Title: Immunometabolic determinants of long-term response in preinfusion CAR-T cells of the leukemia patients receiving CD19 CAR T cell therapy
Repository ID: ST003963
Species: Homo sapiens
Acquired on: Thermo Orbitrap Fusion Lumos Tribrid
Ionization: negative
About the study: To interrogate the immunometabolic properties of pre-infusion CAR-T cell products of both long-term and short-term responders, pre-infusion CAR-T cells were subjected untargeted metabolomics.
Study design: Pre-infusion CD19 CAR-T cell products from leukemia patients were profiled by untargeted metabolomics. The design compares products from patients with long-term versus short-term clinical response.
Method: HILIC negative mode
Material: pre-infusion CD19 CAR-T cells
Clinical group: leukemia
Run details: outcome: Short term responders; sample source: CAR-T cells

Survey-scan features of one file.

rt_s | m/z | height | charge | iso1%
189 | 135.9502 | 4.1e4 | - | -
189 | 85.0065 | 3.6e4 | - | -
189 | 113.9942 | 5.9e4 | - | -
190 | 202.0452 | 5.5e4 | - | -
190 | 112.9991 | 3.0e5 | - | -
190 | 116.9343 | 1.9e5 | - | -
190 | 163.0253 | 2.9e4 | - | -
191 | 241.9960 | 2.8e4 | - | -
191 | 80.9188 | 2.6e4 | - | -
192 | 317.1604 | 3.0e4 | - | -
193 | 186.1135 | 6.5e4 | - | -
193 | 191.1077 | 5.1e4 | - | -
193 | 89.8136 | 4.8e4 | - | -
193 | 299.2590 | 3.6e4 | - | -
193 | 206.1548 | 3.5e4 | - | -
193 | 199.0223 | 3.5e4 | - | -
193 | 205.2066 | 3.5e4 | - | -
193 | 184.0615 | 3.3e4 | - | -
193 | 241.1806 | 3.1e4 | - | -
193 | 183.0367 | 2.7e4 | - | -
193 | 235.1211 | 4.9e4 | - | -
194 | 215.0145 | 1.2e5 | - | -
194 | 150.0018 | 2.9e4 | - | -
194 | 93.0094 | 2.7e5 | - | -
195 | 79.9573 | 4.7e4 | - | -
196 | 87.0087 | 2.8e5 | - | -
196 | 202.0612 | 2.4e5 | - | -
196 | 202.4740 | 9.0e4 | - | -
197 | 202.0505 | 8.8e4 | - | -
197 | 474.9641 | 6.5e4 | - | -
197 | 202.0371 | 5.2e4 | - | -
198 | 278.9871 | 3.7e4 | - | -
198 | 197.0819 | 2.7e4 | - | -
199 | 229.1077 | 2.7e4 | - | -
199 | 202.0581 | 1.7e5 | - | -
199 | 312.1720 | 2.9e4 | - | -
200 | 87.0087 | 2.6e5 | - | -
200 | 202.1024 | 8.0e4 | - | -
200 | 202.0445 | 5.3e4 | - | -
200 | 202.0894 | 2.9e5 | - | -
200 | 121.0295 | 2.7e5 | - | -
200 | 138.9407 | 3.8e4 | - | -
201 | 87.0087 | 2.7e5 | - | -
201 | 165.0556 | 2.7e4 | - | -
202 | 164.0353 | 2.8e4 | - | -
202 | 195.1388 | 2.8e4 | - | -
204 | 336.8985 | 3.7e4 | - | -
204 | 94.9806 | 2.6e5 | - | -
204 | 117.9286 | 2.2e5 | - | -
204 | 213.1131 | 3.6e4 | - | -
205 | 121.0299 | 2.3e5 | - | -
205 | 113.9942 | 5.7e4 | - | -
206 | 299.1497 | 2.8e4 | - | -
206 | 143.0713 | 1.7e5 | - | -
206 | 202.0994 | 1.2e5 | - | -
206 | 202.1120 | 2.9e4 | - | -
206 | 475.9654 | 2.7e4 | - | -
207 | 112.9991 | 2.8e5 | - | -
207 | 93.0094 | 2.6e5 | - | -
207 | 163.0400 | 3.4e4 | - | -
210 | 138.9439 | 3.0e4 | - | -
211 | 112.9991 | 3.1e5 | - | -
211 | 202.0931 | 2.7e5 | - | -
211 | 202.0962 | 1.8e5 | - | -
211 | 202.0593 | 1.5e5 | - | -
211 | 202.0536 | 1.2e5 | - | -
211 | 112.9888 | 1.1e5 | - | -
211 | 202.1058 | 8.6e4 | - | -
211 | 201.0711 | 7.8e4 | - | -
211 | 201.6841 | 7.8e4 | - | -
211 | 178.2937 | 4.2e4 | - | -
211 | 150.0421 | 4.0e4 | - | -
211 | 268.1302 | 3.6e4 | - | -
211 | 205.2058 | 3.3e4 | - | -
211 | 93.0345 | 2.9e4 | - | -
211 | 72.0090 | 2.9e4 | - | -
211 | 229.9692 | 2.8e4 | - | -
211 | 127.0036 | 2.7e4 | - | -
212 | 116.9344 | 1.2e5 | - | -
212 | 118.9182 | 3.2e4 | - | -
213 | 85.0065 | 3.8e4 | - | -
214 | 117.9287 | 2.0e5 | - | -
214 | 202.0607 | 1.7e5 | - | -
214 | 163.0183 | 4.6e4 | - | -
214 | 310.1407 | 4.0e4 | - | -
215 | 94.9806 | 3.1e5 | - | -
215 | 154.9474 | 2.0e5 | - | -
215 | 157.0506 | 1.0e5 | - | -
215 | 165.0467 | 9.0e4 | - | -
215 | 242.1033 | 6.4e4 | - | -
215 | 173.9575 | 5.3e4 | - | -
215 | 277.1839 | 4.7e4 | - | -
215 | 291.1996 | 4.6e4 | - | -
215 | 138.9408 | 3.7e4 | - | -
215 | 146.9083 | 3.7e4 | - | -
215 | 136.0073 | 3.7e4 | - | -
215 | 235.9537 | 3.5e4 | - | -
215 | 257.1393 | 3.4e4 | - | -
215 | 88.0149 | 3.2e4 | - | -
215 | 283.1913 | 3.1e4 | - | -
215 | 352.2130 | 3.0e4 | - | -
215 | 132.8678 | 3.0e4 | - | -
215 | 197.9938 | 2.8e4 | - | -
215 | 154.0258 | 2.6e4 | - | -
215 | 202.0995 | 1.1e5 | - | -
216 | 246.0462 | 3.2e4 | - | -
216 | 125.0244 | 2.6e4 | - | -
216 | 202.0612 | 1.8e5 | - | -
216 | 138.9875 | 9.0e4 | - | -
216 | 276.9314 | 4.2e4 | - | -
216 | 241.9961 | 3.9e4 | - | -
216 | 300.9679 | 3.2e4 | - | -
217 | 115.0400 | 3.1e5 | - | -
217 | 174.9547 | 3.4e4 | - | -
219 | 87.0087 | 2.6e5 | - | -
220 | 133.0506 | 5.5e4 | - | -
220 | 202.1171 | 3.1e4 | - | -
220 | 163.0593 | 3.0e4 | - | -
220 | 268.9422 | 2.8e4 | - | -
220 | 202.0550 | 1.1e5 | - | -
220 | 198.9547 | 7.5e4 | - | -
220 | 333.0027 | 5.0e4 | - | -
220 | 249.0208 | 3.3e4 | - | -
221 | 171.0775 | 5.3e4 | - | -
221 | 88.0148 | 3.7e4 | - | -
222 | 201.6863 | 6.6e4 | - | -
222 | 202.4763 | 4.8e4 | - | -
222 | 139.0765 | 2.6e4 | - | -
223 | 92.0587 | 1.8e5 | - | -
223 | 85.0063 | 3.5e4 | - | -
223 | 288.0183 | 3.1e4 | - | -
223 | 222.1576 | 2.8e4 | - | -
223 | 323.1166 | 2.6e4 | - | -
223 | 180.0300 | 3.8e4 | - | -
224 | 97.0658 | 5.7e4 | - | -
224 | 202.4731 | 9.9e4 | - | -
224 | 202.1027 | 9.0e4 | - | -
224 | 339.9273 | 4.5e4 | - | -
225 | 121.0294 | 2.8e5 | - | -
225 | 202.0612 | 2.8e5 | - | -
225 | 202.0504 | 6.7e4 | - | -
225 | 225.1128 | 2.6e4 | - | -
225 | 93.0094 | 2.5e5 | - | -
225 | 116.0254 | 1.9e5 | - | -
225 | 113.9942 | 4.6e4 | - | -
225 | 293.0028 | 3.9e4 | - | -
225 | 125.0608 | 2.7e4 | - | -
226 | 258.9208 | 3.4e4 | - | -
227 | 202.1132 | 3.5e4 | - | -
228 | 166.9937 | 5.7e4 | - | -
228 | 178.2916 | 4.0e4 | - | -
230 | 88.0148 | 2.7e4 | - | -
231 | 232.9752 | 9.4e4 | - | -
231 | 292.9917 | 3.1e4 | - | -
232 | 351.1115 | 2.8e4 | - | -
233 | 112.9991 | 2.7e5 | - | -
235 | 111.0200 | 3.1e5 | - | -
235 | 202.0548 | 9.4e4 | - | -
235 | 201.6862 | 7.1e4 | - | -
235 | 82.0298 | 5.7e4 | - | -
235 | 85.0065 | 3.6e4 | - | -
236 | 148.0404 | 3.6e4 | - | -
236 | 173.9575 | 3.5e4 | - | -
236 | 147.0233 | 2.7e4 | - | -
237 | 249.9775 | 3.6e4 | - | -
237 | 178.2926 | 3.5e4 | - | -
237 | 88.0148 | 2.6e4 | - | -
239 | 157.0256 | 2.7e4 | - | -
239 | 260.9967 | 3.6e4 | - | -
239 | 172.9914 | 2.9e4 | - | -
240 | 285.2070 | 2.8e4 | - | -
240 | 202.0644 | 2.8e5 | - | -
240 | 122.9758 | 2.5e5 | - | -
240 | 175.9810 | 2.8e4 | - | -
241 | 287.9790 | 8.4e4 | - | -
241 | 113.9942 | 3.7e4 | - | -
241 | 291.9885 | 3.1e5 | - | -
242 | 202.0580 | 1.5e5 | - | -
242 | 112.9892 | 9.4e4 | - | -
242 | 226.9780 | 3.4e4 | - | -
242 | 142.0202 | 2.9e4 | - | -
242 | 288.0183 | 2.8e4 | - | -
243 | 223.9539 | 3.9e4 | - | -
243 | 135.0312 | 3.0e5 | - | -
245 | 239.9700 | 3.1e4 | - | -
246 | 85.0065 | 3.2e4 | - | -
246 | 243.9677 | 3.1e4 | - | -
246 | 240.9695 | 2.7e5 | - | -
246 | 116.9344 | 6.9e4 | - | -
246 | 403.8951 | 3.2e4 | - | -
248 | 146.0248 | 4.2e4 | - | -
248 | 267.9341 | 4.5e4 | - | -
249 | 202.0469 | 5.9e4 | - | -
249 | 291.9695 | 2.7e4 | - | -
250 | 116.9344 | 6.1e4 | - | -
250 | 202.0376 | 3.4e4 | - | -
250 | 242.9663 | 1.6e5 | - | -
250 | 88.0149 | 2.6e4 | - | -
251 | 174.9547 | 4.2e4 | - | -
251 | 113.9942 | 3.6e4 | - | -
251 | 268.9630 | 3.2e4 | - | -
251 | 259.1186 | 3.2e4 | - | -
251 | 306.0578 | 2.6e4 | - | -
252 | 202.0573 | 9.9e4 | - | -
253 | 112.9992 | 2.6e5 | 1 | 6
253 | 244.9651 | 9.8e4 | - | -
253 | 202.1121 | 3.6e4 | - | -
253 | 405.8920 | 2.9e4 | - | -
253 | 178.2915 | 3.5e4 | - | -
255 | 121.0295 | 2.8e5 | - | -
255 | 177.0407 | 2.7e4 | - | -
255 | 202.0612 | 1.7e5 | - | -
255 | 432.9535 | 6.1e4 | - | -
255 | 309.1708 | 4.1e4 | - | -
256 | 112.9992 | 2.7e5 | - | -
257 | 85.0059 | 2.9e4 | - | -
258 | 288.0089 | 7.1e4 | - | -
258 | 475.9653 | 2.8e4 | - | -
260 | 202.0612 | 2.1e5 | - | -
260 | 267.0904 | 1.2e5 | - | -
260 | 341.9659 | 1.1e5 | - | -
261 | 202.0459 | 5.8e4 | - | -
261 | 748.5287 | 3.9e4 | - | -
261 | 790.5609 | 1.1e5 | 1 | 43
261 | 236.9711 | 1.1e5 | - | -
261 | 722.5135 | 7.4e4 | 1 | 42
261 | 243.0062 | 4.4e4 | - | -
261 | 107.0363 | 2.9e4 | - | -
261 | 793.5358 | 2.8e4 | 1 | 69
262 | 234.9757 | 2.7e5 | - | -
262 | 202.0581 | 1.4e5 | - | -
262 | 315.1447 | 2.8e4 | - | -
262 | 174.9547 | 2.7e4 | - | -
262 | 121.0295 | 2.7e5 | - | -
262 | 201.6821 | 5.3e4 | - | -
263 | 178.0510 | 8.2e4 | - | -
263 | 202.1310 | 2.7e4 | - | -
264 | 115.0400 | 3.0e5 | - | -
264 | 112.9992 | 2.7e5 | - | -
264 | 93.0094 | 2.1e5 | - | -
264 | 265.0747 | 1.5e5 | - | -
264 | 202.4745 | 9.4e4 | - | -
264 | 112.9893 | 7.4e4 | - | -
264 | 202.1056 | 7.1e4 | - | -
264 | 112.9902 | 3.6e4 | - | -
266 | 231.9782 | 4.5e4 | - | -
266 | 218.0064 | 3.7e4 | - | -
266 | 201.6864 | 5.9e4 | - | -
267 | 112.9992 | 2.6e5 | - | -
267 | 764.5238 | 3.4e4 | 1 | 57
268 | 202.1022 | 1.0e5 | - | -
268 | 201.3522 | 6.2e4 | - | -
268 | 202.8092 | 5.8e4 | - | -
268 | 766.5399 | 5.2e4 | 1 | 43
268 | 89.8136 | 4.0e4 | - | -
268 | 178.2908 | 4.0e4 | - | -
268 | 134.0529 | 3.7e4 | - | -
268 | 202.1230 | 3.3e4 | - | -
268 | 219.9772 | 4.5e4 | - | -
268 | 738.5088 | 2.8e4 | - | -
269 | 115.0400 | 2.8e5 | - | -
269 | 129.0558 | 2.2e5 | - | -
270 | 202.0446 | 2.8e4 | - | -
270 | 134.0521 | 2.9e4 | - | -
270 | 202.1103 | 2.8e4 | - | -
271 | 154.0986 | 7.1e4 | - | -
271 | 742.5402 | 2.9e4 | - | -
271 | 156.9908 | 6.5e4 | - | -
271 | 202.0390 | 3.4e4 | - | -
272 | 243.8992 | 1.0e5 | - | -
272 | 125.9000 | 3.6e4 | - | -
272 | 245.8947 | 4.6e4 | - | -
274 | 225.9265 | 4.7e4 | - | -
275 | 339.9273 | 3.9e4 | - | -
276 | 243.0621 | 1.2e5 | - | -
277 | 202.0456 | 3.2e4 | - | -
278 | 92.0254 | 1.2e5 | - | -
278 | 197.0431 | 1.2e5 | - | -
279 | 248.0399 | 1.1e5 | - | -
279 | 306.0579 | 9.0e4 | - | -
279 | 202.0487 | 4.1e4 | - | -
282 | 136.0345 | 6.8e4 | - | -
282 | 425.1237 | 6.7e4 | - | -
283 | 248.0799 | 4.4e4 | - | -
283 | 497.1673 | 3.6e4 | - | -
284 | 121.0295 | 2.3e5 | - | -
284 | 761.5827 | 1.3e5 | 1 | 44
285 | 112.9992 | 2.7e5 | - | -
285 | 764.5569 | 3.3e4 | - | -
287 | 278.0004 | 4.5e4 | - | -
288 | 500.2786 | 3.4e4 | - | -
288 | 313.9310 | 8.7e4 | - | -
288 | 272.8831 | 6.0e4 | - | -
289 | 165.0750 | 6.3e4 | - | -
290 | 112.9992 | 3.0e5 | - | -
290 | 235.9535 | 1.9e5 | - | -
290 | 237.9504 | 2.7e4 | - | -
290 | 193.0701 | 1.0e5 | - | -
290 | 202.0469 | 3.2e4 | - | -
291 | 202.0549 | 4.2e4 | - | -
292 | 248.0799 | 4.6e4 | - | -
292 | 582.3783 | 5.1e4 | - | -
294 | 111.0200 | 2.7e5 | - | -
294 | 452.2786 | 2.8e4 | - | -
294 | 112.9992 | 2.8e5 | - | -
295 | 554.3463 | 1.1e5 | 1 | 22
295 | 480.3096 | 5.8e4 | 1 | 29
295 | 302.0548 | 5.0e4 | - | -
296 | 202.0509 | 3.6e4 | - | -
299 | 398.1236 | 4.8e4 | - | -
300 | 336.8985 | 9.2e4 | 1 | 23
300 | 202.0555 | 9.1e4 | - | -
300 | 201.6823 | 4.8e4 | - | -
300 | 403.8951 | 2.7e4 | - | -
301 | 111.0201 | 2.7e5 | - | -
302 | 276.9315 | 5.6e4 | - | -
302 | 173.9575 | 5.5e4 | - | -
302 | 202.0478 | 3.7e4 | - | -
302 | 243.8992 | 7.2e4 | - | -
303 | 195.8554 | 1.7e5 | - | -
303 | 234.9214 | 6.5e4 | - | -
303 | 338.9641 | 3.1e4 | - | -
303 | 292.8914 | 1.6e5 | - | -
303 | 310.9020 | 9.7e4 | - | -
303 | 233.9242 | 7.7e4 | - | -
303 | 314.9281 | 6.8e4 | - | -
303 | 300.9680 | 5.7e4 | - | -
303 | 174.9545 | 5.1e4 | - | -
303 | 293.8909 | 4.2e4 | - | -
303 | 280.9973 | 3.9e4 | - | -
304 | 154.9474 | 1.5e5 | - | -
304 | 334.9384 | 6.8e4 | 1 | 24
304 | 254.9609 | 4.8e4 | - | -
304 | 370.8686 | 2.9e4 | - | -
304 | 256.9609 | 2.9e5 | - | -
304 | 196.9946 | 2.5e5 | - | -
304 | 202.0900 | 2.1e5 | - | -
304 | 197.8526 | 2.1e5 | 1 | 6
304 | 292.9458 | 6.4e4 | - | -
304 | 201.0259 | 4.9e4 | - | -
304 | 201.8484 | 4.9e4 | - | -
304 | 178.9837 | 3.2e4 | - | -
304 | 316.9815 | 3.0e4 | - | -
304 | 294.8883 | 2.6e4 | - | -
305 | 257.9605 | 4.4e4 | - | -
305 | 258.9576 | 3.7e4 | - | -
305 | 122.9758 | 2.8e5 | - | -
305 | 236.9528 | 6.6e4 | - | -
305 | 214.8797 | 5.0e4 | - | -
305 | 170.9968 | 3.5e4 | - | -
305 | 140.9863 | 3.5e4 | - | -
306 | 189.8580 | 6.0e4 | - | -
306 | 218.8765 | 3.6e4 | - | -
307 | 160.9355 | 1.6e5 | - | -
307 | 187.8611 | 1.2e5 | - | -
307 | 216.8803 | 5.8e4 | - | -
307 | 195.9061 | 4.0e4 | - | -
307 | 225.9265 | 3.7e4 | - | -
307 | 194.9060 | 2.5e5 | - | -
307 | 213.8796 | 2.0e5 | - | -
307 | 221.8423 | 1.4e5 | - | -
307 | 315.8333 | 1.1e5 | - | -
307 | 202.0930 | 1.0e5 | - | -
307 | 166.0180 | 8.0e4 | - | -
307 | 177.9032 | 7.4e4 | - | -
307 | 317.8304 | 6.6e4 | - | -
307 | 215.8767 | 6.5e4 | - | -
307 | 202.4747 | 5.1e4 | - | -
307 | 176.8260 | 5.1e4 | - | -
307 | 192.9587 | 4.1e4 | - | -
307 | 121.9441 | 4.1e4 | - | -
307 | 167.8366 | 3.8e4 | - | -
308 | 219.8453 | 2.2e5 | - | -
308 | 202.0642 | 2.2e5 | - | -
308 | 261.8922 | 1.9e5 | - | -
308 | 174.8285 | 1.8e5 | - | -
308 | 277.0828 | 1.4e5 | - | -
308 | 119.9470 | 1.3e5 | - | -
308 | 202.0580 | 1.3e5 | - | -
308 | 263.8893 | 1.3e5 | - | -
308 | 166.1325 | 1.2e5 | - | -
308 | 256.8219 | 1.0e5 | - | -
308 | 253.8267 | 1.0e5 | - | -
308 | 258.8189 | 9.9e4 | - | -
308 | 171.8886 | 9.7e4 | - | -
308 | 189.8616 | 8.3e4 | - | -
308 | 299.8660 | 6.7e4 | - | -
308 | 184.9380 | 6.3e4 | - | -
308 | 297.8690 | 6.3e4 | - | -
308 | 261.8130 | 6.2e4 | - | -
308 | 169.8340 | 5.8e4 | - | -
308 | 232.8536 | 5.7e4 | - | -
308 | 201.6859 | 5.4e4 | - | -
308 | 173.8857 | 5.2e4 | - | -
308 | 238.9127 | 4.1e4 | - | -
308 | 234.8506 | 3.7e4 | - | -
308 | 196.8771 | 3.7e4 | - | -
308 | 186.9335 | 3.2e4 | - | -
308 | 309.1012 | 3.1e4 | - | -
308 | 260.0708 | 2.3e5 | 1 | 12
